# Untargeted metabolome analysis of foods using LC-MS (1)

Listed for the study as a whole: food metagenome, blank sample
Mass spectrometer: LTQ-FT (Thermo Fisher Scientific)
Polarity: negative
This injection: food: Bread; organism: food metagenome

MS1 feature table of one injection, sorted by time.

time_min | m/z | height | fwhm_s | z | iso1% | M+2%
33.78 | 443.192 | 7.5e3 | 17 | 1 | 28 | -
33.92 | 595.299 | 2.7e4 | 14 | 1 | 33 | -
33.96 | 513.182 | 6.3e3 | 81 | - | - | -
34.30 | 365.109 | 4.5e4 | 26 | 1 | 14 | 2
34.39 | 425.076 | 7.2e3 | 17 | 1 | 16 | -
34.39 | 1185.018 | 6.3e3 | 15 | 2 | 100 | -
34.44 | 952.019 | 1.7e4 | 12 | 2 | 112 | -
34.54 | 401.109 | 8.1e3 | 20 | 1 | 18 | -
34.58 | 549.167 | 9.0e3 | 11 | - | - | -
34.63 | 600.336 | 1.0e4 | 14 | 1 | 22 | -
34.72 | 1177.659 | 7.1e3 | 11 | 1 | 66 | 26
34.96 | 1309.708 | 6.5e3 | 18 | 2 | 148 | -
35.01 | 1228.681 | 2.3e4 | 18 | 2 | 143 | -
35.01 | 517.156 | 1.4e4 | 18 | 1 | 22 | -
35.06 | 600.336 | 3.2e4 | 14 | 1 | 24 | -
35.11 | 293.124 | 3.5e4 | 17 | 1 | 10 | -
35.19 | 549.167 | 1.7e4 | 19 | 1 | 18 | -
35.19 | 711.219 | 8.2e3 | 19 | 1 | 41 | -
35.24 | 721.352 | 7.4e3 | 11 | - | - | -
35.38 | 933.473 | 1.4e4 | 14 | 2 | 94 | -
35.38 | 725.193 | 9.0e3 | 17 | 1 | 34 | -
35.43 | 417.104 | 1.2e4 | 17 | 1 | 20 | -
35.43 | 783.335 | 9.1e3 | 17 | 1 | 34 | -
35.43 | 1331.050 | 7.0e3 | 20 | 2 | 121 | -
35.48 | 735.377 | 6.4e3 | 20 | 1 | 25 | -
35.53 | 517.156 | 3.0e4 | 14 | 1 | 22 | -
35.53 | 563.161 | 6.7e3 | 17 | 1 | 25 | -
35.58 | 924.954 | 2.3e4 | 14 | 2 | 82 | -
35.58 | 1030.470 | 7.8e3 | 12 | 1 | 35 | -
35.62 | 586.230 | 4.1e4 | 17 | 1 | 22 | 4
35.67 | 549.167 | 1.2e4 | 11 | - | - | -
35.72 | 1337.215 | 3.6e4 | 14 | 2 | 147 | -
35.72 | 1360.218 | 1.8e4 | 14 | 2 | 152 | -
35.72 | 986.968 | 1.5e4 | 23 | 2 | 122 | -
35.81 | 952.621 | 6.9e3 | 11 | 1 | 52 | -
35.86 | 868.514 | 1.8e4 | 17 | 1 | 36 | 11
35.86 | 342.083 | 1.5e4 | 20 | 1 | 13 | -
35.90 | 417.104 | 2.9e4 | 16 | 1 | 18 | -
35.90 | 293.124 | 9.6e3 | 16 | - | - | -
35.90 | 1291.671 | 8.4e3 | 20 | 1 | 87 | 32
35.90 | 1061.060 | 7.8e3 | 14 | 2 | 126 | -
35.95 | 1299.700 | 1.2e4 | 11 | 1 | 63 | -
35.95 | 537.182 | 1.2e4 | 14 | 1 | 22 | -
35.95 | 1111.583 | 6.4e3 | 14 | 2 | 127 | -
36.04 | 1108.710 | 1.3e4 | 14 | 1 | 58 | 17
36.13 | 537.308 | 6.6e3 | 14 | 1 | 44 | -
36.18 | 382.114 | 7.7e3 | 22 | 1 | 20 | -
36.22 | 1115.505 | 2.0e4 | 17 | 1 | 51 | 16
36.42 | 1011.074 | 8.6e3 | 15 | 2 | 92 | -
36.51 | 573.325 | 4.6e4 | 15 | 1 | 24 | 4
36.56 | 956.482 | 6.6e3 | 12 | 2 | 94 | -
36.61 | 1460.276 | 2.5e4 | 12 | 2 | 156 | -
36.61 | 1437.272 | 1.8e4 | 12 | 2 | 134 | -
36.66 | 1403.269 | 1.5e4 | 15 | 2 | 147 | -
36.66 | 1380.265 | 1.1e4 | 15 | 2 | 131 | -
36.71 | 846.366 | 9.8e3 | 15 | 1 | 26 | -
36.71 | 1018.569 | 8.5e3 | 18 | 1 | 50 | -
36.76 | 619.245 | 1.8e4 | 15 | 1 | 26 | -
36.76 | 1147.091 | 9.0e3 | 15 | 2 | 95 | -
36.76 | 573.240 | 6.8e3 | 15 | 1 | 25 | -
36.81 | 1170.092 | 2.0e4 | 15 | 2 | 126 | -
36.86 | 781.297 | 7.5e3 | 18 | 1 | 27 | -
36.91 | 1014.457 | 1.9e4 | 14 | 1 | 44 | -
36.96 | 1008.560 | 1.4e4 | 14 | 2 | 108 | -
36.96 | 1111.510 | 7.9e3 | 44 | 1 | 56 | 19
37.15 | 816.356 | 7.2e3 | 14 | 1 | 28 | -
37.19 | 579.135 | 7.8e3 | 17 | 1 | 32 | -
37.24 | 956.933 | 1.1e4 | 14 | 2 | 87 | -
37.24 | 421.209 | 8.3e3 | 16 | 1 | 24 | -
37.24 | 884.436 | 7.9e3 | 14 | 2 | 78 | -
37.29 | 587.214 | 6.9e3 | 16 | - | - | -
37.29 | 690.591 | 6.3e3 | 33 | - | - | -
37.33 | 736.314 | 1.8e4 | 16 | 1 | 27 | 8
37.33 | 1074.595 | 6.3e3 | 13 | 1 | 41 | -
37.42 | 613.881 | 6.4e3 | 18 | - | - | -
37.46 | 431.230 | 2.0e4 | 18 | 1 | 26 | -
37.46 | 619.245 | 1.8e4 | 16 | 1 | 21 | -
37.46 | 812.378 | 9.1e3 | 13 | 2 | 80 | -
37.46 | 613.864 | 8.8e3 | 52 | - | - | -
37.46 | 690.593 | 8.2e3 | 24 | - | - | -
37.46 | 573.239 | 7.7e3 | 18 | 1 | 23 | -
37.46 | 729.374 | 6.7e3 | 16 | 2 | 87 | -
37.46 | 1010.461 | 6.4e3 | 38 | 1 | 57 | -
37.51 | 1400.765 | 1.7e4 | 16 | 1 | 80 | 35
37.51 | 562.955 | 8.6e3 | 486 | - | - | -
37.51 | 391.137 | 7.1e3 | 16 | - | - | -
37.51 | 561.199 | 6.5e3 | 477 | - | - | -
37.55 | 1354.760 | 2.4e4 | 16 | 1 | 63 | 33
37.55 | 799.431 | 2.1e4 | 13 | 1 | 27 | 10
37.55 | 568.273 | 2.1e4 | 21 | 1 | 28 | -
37.55 | 690.602 | 7.3e3 | 49 | - | - | -
37.55 | 613.871 | 7.2e3 | 27 | - | - | -
37.64 | 1055.500 | 9.0e3 | 16 | 1 | 41 | -
37.64 | 978.526 | 7.8e3 | 14 | 1 | 44 | -
37.73 | 349.114 | 6.8e3 | 16 | 1 | 20 | -
37.78 | 1416.101 | 6.8e3 | 11 | 2 | 115 | -
37.78 | 1439.102 | 6.4e3 | 11 | 2 | 130 | -
37.82 | 674.336 | 6.7e3 | 11 | - | - | -
37.87 | 1279.133 | 1.3e4 | 15 | 2 | 141 | -
37.87 | 1122.105 | 8.9e3 | 15 | 2 | 134 | -
37.92 | 613.853 | 7.0e3 | 41 | - | - | -
37.92 | 1286.141 | 6.8e3 | 15 | 2 | 134 | -
37.92 | 690.582 | 6.8e3 | 39 | - | - | -
37.97 | 988.479 | 1.2e4 | 12 | 2 | 106 | -
37.97 | 965.478 | 1.1e4 | 12 | 1 | 30 | -
37.97 | 942.474 | 9.8e3 | 15 | 2 | 118 | -
37.97 | 1213.645 | 8.3e3 | 12 | 2 | 125 | -
38.02 | 1309.690 | 8.7e3 | 18 | 1 | 86 | -
38.07 | 1112.060 | 1.3e4 | 11 | 2 | 136 | -
38.07 | 1282.621 | 8.1e3 | 11 | - | - | -
38.12 | 878.462 | 3.0e4 | 14 | 1 | 46 | 12
38.12 | 375.131 | 1.1e4 | 11 | 1 | 20 | -
38.16 | 1076.595 | 2.2e4 | 14 | 2 | 95 | -
38.16 | 421.136 | 1.1e4 | 14 | 1 | 21 | -
38.16 | 1332.182 | 9.9e3 | 14 | 2 | 103 | -
38.16 | 974.482 | 7.9e3 | 14 | 2 | 102 | -
38.16 | 255.089 | 7.8e3 | 16 | - | - | -
38.25 | 943.420 | 2.1e4 | 16 | 1 | 40 | 9
38.25 | 613.198 | 9.0e3 | 66 | - | - | -
38.30 | 755.430 | 1.8e4 | 13 | 1 | 34 | 8
38.30 | 988.532 | 1.1e4 | 16 | 1 | 43 | -
38.34 | 1345.166 | 7.6e3 | 13 | 2 | 123 | -
38.34 | 1411.251 | 6.6e3 | 11 | - | - | -
38.39 | 1387.590 | 6.4e3 | 8 | 2 | 113 | -
38.43 | 740.430 | 9.0e3 | 14 | 1 | 32 | -
38.43 | 690.611 | 6.6e3 | 19 | - | - | -
38.48 | 1410.594 | 8.1e3 | 19 | 2 | 149 | -
38.57 | 539.161 | 1.4e4 | 53 | 1 | 20 | -
38.62 | 1088.574 | 1.9e4 | 11 | 1 | 56 | 17
38.62 | 690.601 | 6.7e3 | 22 | - | - | -
38.66 | 817.394 | 1.4e4 | 16 | 1 | 37 | -
38.66 | 982.497 | 7.0e3 | 14 | 2 | 104 | -
38.71 | 778.908 | 9.8e3 | 14 | 2 | 89 | -
38.71 | 913.410 | 9.5e3 | 19 | 1 | 49 | -
38.75 | 1039.501 | 9.4e3 | 17 | 1 | 87 | 19
38.75 | 613.844 | 6.7e3 | 11 | - | - | -
38.89 | 818.958 | 1.7e4 | 14 | 2 | 84 | -
38.89 | 901.471 | 1.1e4 | 17 | 2 | 95 | -
38.94 | 746.351 | 9.6e3 | 14 | 2 | 73 | -
38.94 | 411.187 | 7.2e3 | 17 | - | - | -
38.98 | 690.577 | 7.2e3 | 30 | - | - | -
39.03 | 722.371 | 8.1e3 | 17 | 1 | 30 | -
39.08 | 1283.699 | 4.4e4 | 14 | 2 | 151 | -
39.08 | 559.166 | 1.9e4 | 19 | 1 | 32 | 4
39.08 | 941.495 | 8.3e3 | 8 | 2 | 103 | -
39.12 | 1180.046 | 1.1e4 | 16 | 2 | 97 | -
39.17 | 351.129 | 2.5e4 | 22 | 1 | 13 | -
39.21 | 971.469 | 8.0e3 | 11 | 2 | 86 | -
39.26 | 1079.590 | 8.8e3 | 13 | 1 | 58 | -
39.30 | 1171.604 | 1.8e4 | 14 | 1 | 62 | 24
39.35 | 938.531 | 1.5e4 | 14 | 2 | 83 | -
39.39 | 415.198 | 8.6e3 | 22 | 1 | 19 | -
39.39 | 1275.703 | 6.5e3 | 14 | 2 | 164 | -
39.39 | 992.542 | 6.4e3 | 14 | 1 | 66 | -
39.44 | 1225.639 | 1.0e4 | 14 | 2 | 129 | -
39.44 | 1069.955 | 7.2e3 | 24 | 2 | 105 | -
39.53 | 810.436 | 1.4e4 | 16 | 1 | 44 | -
39.53 | 663.335 | 7.5e3 | 16 | 1 | 42 | -
39.58 | 593.151 | 1.2e4 | 16 | - | - | -
39.71 | 1013.469 | 2.1e4 | 16 | 1 | 52 | 15
39.71 | 557.330 | 1.8e4 | 16 | 1 | 24 | -
39.71 | 397.187 | 1.5e4 | 19 | 1 | 22 | -
39.71 | 941.987 | 9.0e3 | 11 | 2 | 85 | -
39.71 | 754.860 | 7.5e3 | 13 | 2 | 81 | -
39.71 | 912.447 | 7.4e3 | 22 | 2 | 105 | -
39.85 | 465.125 | 1.2e4 | 41 | 1 | 23 | -
39.85 | 1297.141 | 7.4e3 | 14 | 2 | 137 | -
39.85 | 690.556 | 6.7e3 | 27 | - | - | -
39.89 | 1111.600 | 8.8e3 | 14 | 1 | 55 | 23
39.99 | 1013.977 | 2.1e4 | 11 | 2 | 63 | -
40.04 | 593.151 | 1.6e4 | 23 | 1 | 29 | -
40.04 | 853.466 | 6.6e3 | 11 | 2 | 88 | -
40.13 | 938.462 | 1.9e4 | 17 | 1 | 50 | 15
40.13 | 961.998 | 1.9e4 | 12 | 2 | 113 | -
40.13 | 985.001 | 6.5e3 | 14 | 2 | 132 | -
40.18 | 1178.592 | 9.2e3 | 12 | 2 | 145 | -
40.33 | 904.976 | 2.4e4 | 11 | 2 | 101 | -
40.33 | 927.979 | 1.5e4 | 11 | 2 | 114 | -
40.33 | 829.384 | 1.2e4 | 15 | 2 | 105 | -
40.37 | 690.593 | 6.6e3 | 20 | - | - | -
40.51 | 1017.522 | 2.3e4 | 14 | 1 | 51 | 11
40.56 | 981.599 | 1.9e4 | 14 | 1 | 45 | 13
40.60 | 959.390 | 6.9e3 | 16 | 1 | 35 | -
40.65 | 1118.553 | 1.8e4 | 13 | 1 | 54 | 16
40.65 | 563.140 | 1.4e4 | 19 | 1 | 26 | -
40.69 | 1283.705 | 1.4e4 | 14 | 1 | 80 | 26
40.78 | 1135.620 | 7.6e3 | 14 | 1 | 64 | -
40.78 | 1014.497 | 7.5e3 | 22 | 2 | 112 | -
40.87 | 484.182 | 1.2e4 | 17 | 1 | 20 | -
40.87 | 1138.598 | 9.3e3 | 11 | 2 | 141 | -
40.87 | 530.188 | 7.9e3 | 17 | 1 | 27 | -
40.92 | 1050.015 | 7.8e3 | 14 | 2 | 134 | -
41.01 | 787.330 | 9.5e3 | 17 | 1 | 37 | 11
41.01 | 482.229 | 7.3e3 | 17 | 1 | 32 | -
41.01 | 890.423 | 6.7e3 | 14 | 2 | 74 | -
41.06 | 933.470 | 9.1e3 | 20 | 2 | 108 | -
41.15 | 371.098 | 4.5e4 | 22 | 1 | 15 | -
41.15 | 1325.173 | 7.5e3 | 14 | 2 | 154 | -
41.20 | 307.140 | 9.3e3 | 55 | 1 | 15 | -
41.34 | 401.181 | 3.7e4 | 17 | 1 | 20 | -
